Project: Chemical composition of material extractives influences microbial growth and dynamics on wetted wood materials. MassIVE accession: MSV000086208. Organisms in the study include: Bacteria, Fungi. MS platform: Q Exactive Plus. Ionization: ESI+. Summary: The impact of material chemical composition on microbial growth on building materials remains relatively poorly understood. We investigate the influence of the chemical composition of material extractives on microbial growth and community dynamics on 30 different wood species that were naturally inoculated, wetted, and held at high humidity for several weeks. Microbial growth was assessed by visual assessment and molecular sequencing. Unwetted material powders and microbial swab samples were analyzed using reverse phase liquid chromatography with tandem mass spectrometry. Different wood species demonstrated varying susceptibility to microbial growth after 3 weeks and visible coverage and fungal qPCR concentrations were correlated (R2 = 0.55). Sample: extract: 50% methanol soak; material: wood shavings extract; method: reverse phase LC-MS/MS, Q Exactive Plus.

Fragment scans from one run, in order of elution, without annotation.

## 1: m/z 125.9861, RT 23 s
56.965;5, 67.054;7, 67.935;31, 69.033;7, 72.937;18, 73.012;3,
79.054;14, 80.992;4, 81.033;18, 81.070;39, 83.049;5, 84.937;12,
84.960;100, 85.065;6, 85.945;24, 89.940;19, 90.903;9, 90.948;3,
99.003;3, 99.080;3, 102.948;4, 107.085;3, 108.961;29, 109.028;18,
109.065;11, 109.101;19, 111.020;6, 113.964;6

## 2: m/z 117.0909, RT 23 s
54.947;3, 56.965;8, 57.935;9, 58.065;5, 59.049;34, 67.935;3,
70.065;11, 71.049;5, 72.044;8, 72.081;8, 72.937;3, 73.064;9,
74.938;2, 75.026;100, 75.055;3, 76.025;5, 76.933;10, 88.076;32,
89.060;30, 92.052;4, 93.036;9, 94.012;3, 98.961;12, 99.044;2,
100.112;5, 113.964;34, 117.091;12

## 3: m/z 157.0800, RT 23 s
54.947;6, 56.965;11, 69.070;8, 70.942;10, 72.937;18, 73.937;6,
74.938;16, 78.997;8, 81.070;3, 93.070;4, 95.973;27, 97.065;5,
97.953;4, 106.992;11, 111.968;100, 113.964;32, 114.965;14, 115.964;76,
116.962;5, 121.101;3, 125.984;6, 139.112;4, 139.963;13, 157.083;41

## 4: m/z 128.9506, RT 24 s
55.055;27, 55.934;10, 59.049;7, 69.070;26, 70.942;64, 71.049;14,
72.937;19, 73.065;3, 77.001;6, 82.018;3, 83.049;3, 83.085;31,
84.044;9, 84.081;13, 86.006;3, 88.075;9, 88.932;13, 88.952;3,
89.060;6, 96.961;12, 101.060;9, 111.080;9, 111.968;100, 112.966;17,
113.964;9, 114.972;3, 125.984;8, 128.950;14

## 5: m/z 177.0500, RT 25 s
55.935;6, 56.942;4, 70.958;5, 72.937;9, 75.026;3, 89.940;5,
90.948;4, 96.961;31, 97.969;19, 107.950;5, 112.956;3, 113.964;58,
114.972;9, 114.984;5, 117.935;13, 118.032;5, 127.979;3, 128.951;36,
130.966;12, 130.979;9, 132.994;4, 135.945;8, 141.958;35, 149.023;100,
150.027;6, 158.961;6, 158.974;3, 159.946;3

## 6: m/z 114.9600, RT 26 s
56.942;2, 56.965;7, 69.070;27, 70.065;4, 72.937;100, 73.065;7,
73.937;6, 74.937;2, 75.026;14, 79.054;18, 88.076;18, 90.948;6,
96.081;11, 97.065;9

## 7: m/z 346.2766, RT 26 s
75.026;100, 89.041;5, 93.037;9, 117.073;15, 230.210;2, 235.869;6,
242.230;5, 286.219;61, 287.223;6, 304.230;25

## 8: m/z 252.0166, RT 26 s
58.013;4, 59.049;12, 63.024;4, 79.964;5, 98.098;5, 101.060;9,
105.033;9, 113.963;13, 115.959;8, 116.963;9, 118.984;6, 120.057;100,
121.060;11, 149.023;66, 152.046;8, 163.006;7, 163.075;8, 189.020;13,
191.940;6, 205.017;9, 212.037;25, 230.048;6

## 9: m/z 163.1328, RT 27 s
55.054;15, 55.934;17, 56.942;9, 57.070;33, 72.937;17, 73.065;6,
83.085;7, 84.960;38, 89.060;51, 100.957;18, 100.967;21, 101.964;46,
105.033;100, 106.037;7, 113.963;26, 116.963;58, 117.070;16, 117.935;7,
117.959;17, 118.943;6, 118.979;21, 119.975;23, 121.065;55, 121.957;14,
131.049;21, 134.974;29, 141.959;17, 145.065;46

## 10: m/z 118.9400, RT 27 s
55.935;3, 56.942;48, 56.965;8, 58.065;4, 59.049;2, 59.930;2,
67.012;2, 72.937;82, 74.953;23, 75.026;8, 76.933;3, 77.005;2,
77.023;3, 78.999;3, 88.004;8, 90.948;32, 91.054;100, 92.057;3,
98.961;2, 100.112;2, 100.932;8, 100.956;3, 102.013;7, 108.961;4,
113.963;32, 115.964;24, 118.943;17

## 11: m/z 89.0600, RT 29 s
56.965;76, 61.028;100, 70.065;65, 72.044;38, 72.081;15, 72.937;67,
79.912;15

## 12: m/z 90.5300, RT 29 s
56.965;89, 61.007;9, 65.039;9, 70.013;12, 70.980;6, 72.081;12,
72.937;100, 79.018;5

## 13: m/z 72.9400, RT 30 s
52.432;14, 55.054;20, 72.937;100

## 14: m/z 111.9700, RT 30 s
56.965;74, 61.008;53, 67.054;30, 69.070;14, 70.013;60, 70.942;68,
71.940;40, 72.937;6, 78.999;96, 79.018;35, 79.997;76, 80.995;6,
83.997;14, 84.994;12, 87.004;12, 88.004;100, 89.002;92, 90.001;16,
95.012;16, 95.049;17, 95.085;15, 96.010;16, 97.953;11, 98.007;6,
98.961;31, 99.949;7, 100.957;27, 111.968;12

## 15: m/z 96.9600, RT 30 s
55.054;9, 56.050;11, 56.942;5, 56.965;94, 65.993;6, 67.996;8,
69.033;21, 70.012;6, 70.942;100, 71.940;28, 72.937;23, 74.997;7,
77.001;44, 79.054;21, 81.999;6, 86.006;32, 88.952;12, 93.014;6

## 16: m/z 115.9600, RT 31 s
56.942;5, 56.965;40, 57.935;3, 59.049;19, 69.070;38, 70.065;30,
70.942;3, 72.081;9, 72.937;24, 73.065;8, 73.938;5, 74.096;4,
74.937;24, 75.026;100, 77.999;3, 88.076;100, 88.884;3, 89.042;5,
89.060;6, 93.037;4, 97.065;9, 98.961;9, 99.044;2, 104.956;2,
108.962;4, 109.105;3, 113.964;36, 115.964;6

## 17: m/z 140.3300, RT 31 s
54.947;3, 55.945;4, 56.965;4, 57.935;14, 66.951;2, 67.054;10,
67.935;26, 70.942;6, 79.054;3, 80.945;3, 81.033;4, 81.070;18,
82.013;5, 85.945;4, 95.085;44, 95.973;10, 96.972;5, 98.961;100,
99.935;5, 99.969;5, 108.961;54, 110.953;5, 111.968;31, 113.963;15,
116.972;39, 123.080;5, 126.972;59, 128.963;4

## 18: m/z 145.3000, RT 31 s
62.929;14, 67.935;6, 75.026;2, 81.069;2, 82.065;4, 84.959;4,
85.028;2, 85.945;15, 99.044;7, 100.076;31, 100.112;4, 103.955;100,
104.009;36, 108.961;11, 110.009;4, 113.963;6, 121.966;31, 122.019;31,
126.972;13, 131.962;6, 136.034;2

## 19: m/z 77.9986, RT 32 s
51.670;3, 56.965;20, 61.011;33, 61.674;3, 63.998;100

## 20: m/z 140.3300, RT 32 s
54.947;4, 55.945;2, 56.965;3, 57.935;12, 67.054;10, 67.935;23,
70.942;4, 79.054;2, 81.033;8, 81.070;14, 82.014;4, 85.945;9,
95.085;30, 96.972;4, 97.065;3, 98.961;100, 99.935;4, 99.969;4,
100.957;3, 108.961;35, 110.940;3, 110.953;2, 111.968;19, 113.964;13,
116.972;34, 123.080;4, 123.116;2, 126.973;42

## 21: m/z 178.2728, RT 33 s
56.942;6, 59.049;4, 72.937;12, 75.026;10, 84.960;5, 96.937;2,
97.969;33, 105.033;4, 105.070;2, 113.964;100, 118.032;10, 119.049;6,
119.086;4, 127.979;7, 133.065;5, 137.964;7, 141.936;4, 141.959;49,
142.961;2, 147.044;24, 149.023;11, 150.026;15, 159.946;5, 161.012;4,
161.060;13, 161.096;5

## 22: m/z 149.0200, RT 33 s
59.049;26, 65.039;1, 71.929;1, 72.937;10, 73.065;52, 87.028;1,
87.044;1, 88.932;1, 89.940;13, 90.903;1, 96.033;4, 104.008;4,
105.033;4, 105.039;2, 112.956;5, 113.964;15, 121.028;13, 122.019;3,
130.008;2, 130.966;18, 131.930;4, 132.004;10, 149.023;100

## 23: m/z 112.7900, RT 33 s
60.044;4, 67.054;13, 70.942;12, 71.940;14, 72.937;100, 79.054;2,
79.997;15, 85.065;2, 89.002;20, 90.948;4, 95.049;4, 95.085;3,
99.949;2, 100.957;3

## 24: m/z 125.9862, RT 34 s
56.965;12, 57.034;4, 67.054;12, 67.935;40, 69.033;14, 72.937;24,
79.054;16, 80.993;6, 81.033;31, 81.070;39, 82.065;5, 83.049;6,
84.937;18, 84.960;100, 85.065;7, 85.945;33, 88.932;4, 89.940;23,
90.903;4, 90.948;7, 107.085;6, 107.950;4, 108.961;34, 109.028;36,
109.065;11, 109.101;20, 111.021;7, 113.964;6

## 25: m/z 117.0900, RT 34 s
56.965;9, 57.935;4, 58.065;3, 59.049;39, 70.065;11, 70.942;2,
71.049;2, 72.044;7, 72.081;7, 72.937;8, 73.065;4, 75.026;100,
76.025;4, 76.933;10, 77.005;3, 82.013;2, 82.018;3, 88.076;35,
89.060;24, 89.079;4, 92.052;3, 93.036;10, 98.961;15, 99.044;3,
100.112;7, 108.962;2, 113.964;20, 117.091;15

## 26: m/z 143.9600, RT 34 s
55.054;4, 61.008;8, 62.929;8, 67.935;3, 70.013;9, 71.049;3,
79.018;4, 81.070;3, 83.085;4, 84.937;5, 84.960;100, 85.028;3,
85.945;8, 97.065;3, 97.101;6, 102.013;4, 103.956;45, 104.008;13,
108.961;5, 121.966;15, 122.019;13, 125.096;4, 126.972;9, 131.962;3

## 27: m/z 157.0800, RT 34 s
54.947;5, 56.965;5, 69.070;5, 70.942;9, 72.937;14, 73.937;3,
74.937;13, 78.997;5, 93.070;4, 95.066;6, 95.973;25, 96.893;5,
97.065;4, 106.992;4, 110.132;4, 111.968;100, 113.128;34, 113.964;23,
114.966;6, 115.155;6, 115.964;61, 117.949;4, 125.984;4, 139.111;4,
139.963;12, 155.188;14, 157.083;35

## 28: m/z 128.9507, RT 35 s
55.054;28, 55.934;4, 57.070;3, 59.049;8, 69.070;32, 70.942;49,
71.049;17, 72.937;14, 73.064;4, 77.001;8, 83.049;3, 83.085;34,
84.044;10, 84.081;19, 86.006;3, 88.076;8, 88.932;11, 88.952;4,
89.060;9, 96.961;10, 101.059;8, 111.044;3, 111.080;10, 111.968;100,
112.967;16, 113.964;3, 125.984;7, 128.951;7

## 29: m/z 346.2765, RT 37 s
75.026;100, 89.042;3, 93.037;8, 98.984;2, 117.073;18, 230.212;5,
235.870;3, 242.230;5, 286.219;60, 287.222;8, 304.229;26

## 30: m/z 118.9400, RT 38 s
56.943;20, 56.965;6, 58.065;5, 59.930;2, 61.007;4, 70.012;5,
72.080;3, 72.937;28, 74.953;5, 75.026;5, 77.005;4, 77.023;3,
78.998;12, 88.004;14, 90.947;10, 91.054;100, 100.112;3, 100.957;4,
102.013;4, 113.964;32, 115.964;34, 118.943;10

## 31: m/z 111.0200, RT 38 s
56.965;56, 61.007;61, 68.993;23, 69.070;11, 70.013;69, 70.942;16,
72.937;100, 77.020;6, 77.999;97, 78.999;59, 79.018;25, 79.997;26,
82.997;16, 83.997;9, 84.994;6, 85.006;6, 87.004;68, 88.004;89,
89.002;28, 90.948;25, 93.070;6, 94.012;7, 95.012;13, 96.009;6,
97.954;9, 97.968;11, 98.961;18, 100.957;6

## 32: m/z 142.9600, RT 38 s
55.054;10, 56.942;22, 60.044;5, 61.007;7, 69.070;5, 70.012;12,
71.049;2, 72.937;18, 74.953;2, 79.054;2, 83.085;10, 84.937;4,
84.960;100, 85.065;4, 90.947;2, 97.064;4, 97.101;15, 97.969;19,
100.957;12, 102.013;6, 107.085;6, 113.963;67, 114.966;4, 120.023;4,
124.956;6, 125.096;6, 125.964;2, 127.979;4

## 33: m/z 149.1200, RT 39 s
59.049;53, 65.038;2, 71.929;5, 72.937;14, 73.065;100, 74.068;4,
84.959;4, 87.044;5, 89.940;23, 90.903;4, 96.033;5, 104.008;11,
105.033;9, 107.950;4, 112.956;7, 113.940;7, 113.964;32, 121.028;31,
122.019;10, 130.966;38, 131.049;3, 131.930;9, 132.003;33

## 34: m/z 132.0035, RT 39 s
72.937;100, 73.065;2, 73.937;2, 75.026;3, 78.999;7, 79.997;3,
86.953;2, 88.004;9, 89.002;5, 90.948;8, 113.964;71, 114.966;3,
115.964;17, 117.959;8, 127.979;4

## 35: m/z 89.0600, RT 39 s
56.965;83, 61.028;71, 70.065;64, 72.044;100, 72.081;13, 72.937;50,
79.024;11, 89.059;20

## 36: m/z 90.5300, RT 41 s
56.965;90, 61.007;8, 65.039;16, 70.012;9, 70.980;4, 72.081;12,
72.937;100, 79.018;3, 86.953;3

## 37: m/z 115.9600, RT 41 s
55.054;2, 56.942;2, 56.965;36, 57.034;2, 57.935;4, 59.049;20,
67.935;3, 69.070;34, 70.065;32, 71.049;3, 72.044;3, 72.081;9,
72.937;17, 73.065;13, 73.937;4, 74.060;3, 74.096;2, 74.938;22,
75.026;93, 88.076;100, 89.042;4, 89.059;11, 93.036;8, 97.065;11,
98.961;9, 113.964;24

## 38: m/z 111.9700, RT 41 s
56.965;64, 61.007;61, 67.054;25, 69.070;15, 70.013;65, 70.942;44,
71.940;26, 72.937;5, 77.021;5, 78.999;65, 79.018;27, 79.997;63,
84.994;6, 88.004;99, 89.002;100, 90.001;14, 93.070;7, 95.012;11,
95.049;15, 95.085;11, 96.010;6, 97.009;5, 97.954;11, 98.007;5,
98.961;19, 99.949;6, 100.957;17, 111.968;5

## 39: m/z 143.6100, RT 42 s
55.054;4, 69.070;2, 79.875;4, 81.997;6, 84.960;100, 88.891;2,
97.101;5, 102.013;3, 124.956;2, 125.097;2

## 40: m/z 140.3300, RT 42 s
51.940;3, 54.038;2, 54.947;3, 56.965;3, 57.935;9, 67.054;8,
67.935;33, 68.943;4, 70.942;5, 81.033;6, 81.070;14, 85.945;5,
87.981;4, 88.030;4, 95.085;49, 98.961;100, 99.935;5, 99.969;7,
108.961;60, 110.953;5, 111.080;4, 111.968;30, 113.964;6, 116.972;36,
123.080;6, 126.972;57

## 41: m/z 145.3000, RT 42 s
62.929;18, 67.935;12, 69.033;2, 75.026;4, 80.992;2, 81.070;3,
84.959;3, 85.028;7, 85.945;21, 99.044;6, 100.076;45, 103.955;100,
104.008;44, 104.959;3, 108.961;14, 113.964;4, 121.966;35, 122.019;41,
126.972;16, 128.070;3, 131.962;3, 135.982;3, 136.035;3, 140.951;3

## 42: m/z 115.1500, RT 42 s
56.965;21, 69.070;68, 70.065;36, 72.081;8, 72.937;13, 73.065;10,
73.937;8, 74.938;13, 75.026;54, 84.951;10, 88.075;100, 88.884;42,
97.065;17, 98.000;7, 101.119;7, 112.917;60

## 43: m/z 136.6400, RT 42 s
55.934;5, 56.942;82, 72.937;100, 73.065;9, 73.099;6, 74.068;23,
74.953;77, 81.070;7, 86.877;5, 90.108;7, 90.114;11, 90.948;80,
100.932;22, 118.031;6, 118.942;52, 132.997;7

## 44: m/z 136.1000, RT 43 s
55.934;4, 56.942;29, 59.049;5, 72.937;48, 73.065;100, 74.068;13,
74.953;33, 75.026;2, 76.933;4, 81.070;4, 86.953;3, 89.060;23,
90.063;3, 90.948;35, 91.054;3, 92.052;2, 95.085;3, 100.932;9,
104.963;3, 113.964;3, 117.091;2, 117.959;3, 118.032;6, 118.943;26,
132.958;2

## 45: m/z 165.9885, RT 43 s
56.942;3, 59.049;9, 72.937;6, 73.065;28, 74.953;5, 84.937;2,
84.960;100, 87.044;2, 90.948;4, 103.955;3, 111.020;3, 113.963;2,
118.943;7, 124.956;11, 125.964;6, 125.986;7, 142.967;13, 149.023;6,
149.045;3

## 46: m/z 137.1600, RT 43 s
55.934;3, 56.942;85, 72.937;100, 73.065;12, 73.937;2, 74.068;16,
74.953;83, 81.070;14, 86.953;3, 88.968;4, 90.947;65, 91.054;4,
93.070;3, 95.085;11, 100.932;20, 109.065;5, 113.964;2, 118.032;3,
118.942;51, 120.044;2, 132.958;3

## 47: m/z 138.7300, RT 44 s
56.942;10, 56.965;84, 65.039;21, 69.070;9, 72.937;10, 79.054;8,
83.049;22, 84.959;26, 93.033;25, 93.069;13, 95.085;9, 98.013;6,
98.961;18, 109.917;21, 111.044;100, 113.963;65, 115.153;8, 121.028;9,
125.965;8, 133.121;7

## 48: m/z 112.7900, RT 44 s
54.034;3, 60.044;6, 65.039;2, 67.054;22, 68.049;2, 70.942;11,
71.049;5, 71.940;16, 72.937;100, 79.054;2, 79.996;15, 86.952;2,
89.002;24, 90.001;3, 90.948;9, 95.049;6, 95.085;9, 98.007;2,
100.957;6

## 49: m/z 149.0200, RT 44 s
59.049;24, 59.940;3, 72.937;7, 73.065;49, 89.116;2, 89.940;11,
104.009;3, 105.033;3, 113.963;11, 121.028;14, 129.891;2, 130.966;17,
131.929;4, 132.003;12, 135.838;3, 138.965;9, 143.857;4, 143.869;3,
149.023;100

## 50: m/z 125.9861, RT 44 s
62.052;6, 67.054;8, 67.935;20, 69.033;11, 72.937;9, 79.054;10,
81.033;18, 81.070;55, 81.996;6, 84.938;14, 84.959;100, 85.064;6,
85.945;20, 89.940;14, 90.903;7, 108.961;22, 109.028;19, 109.065;9,
109.101;13

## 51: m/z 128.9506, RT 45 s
55.054;52, 55.934;4, 57.070;3, 59.049;5, 69.033;3, 69.070;41,
70.942;60, 71.049;14, 72.937;11, 73.065;4, 77.001;8, 83.049;10,
83.085;53, 84.044;6, 84.081;16, 88.076;9, 88.932;6, 89.060;6,
96.961;9, 101.060;7, 111.080;9, 111.968;100, 112.967;10, 113.964;7,
114.971;6, 125.985;7, 128.951;12
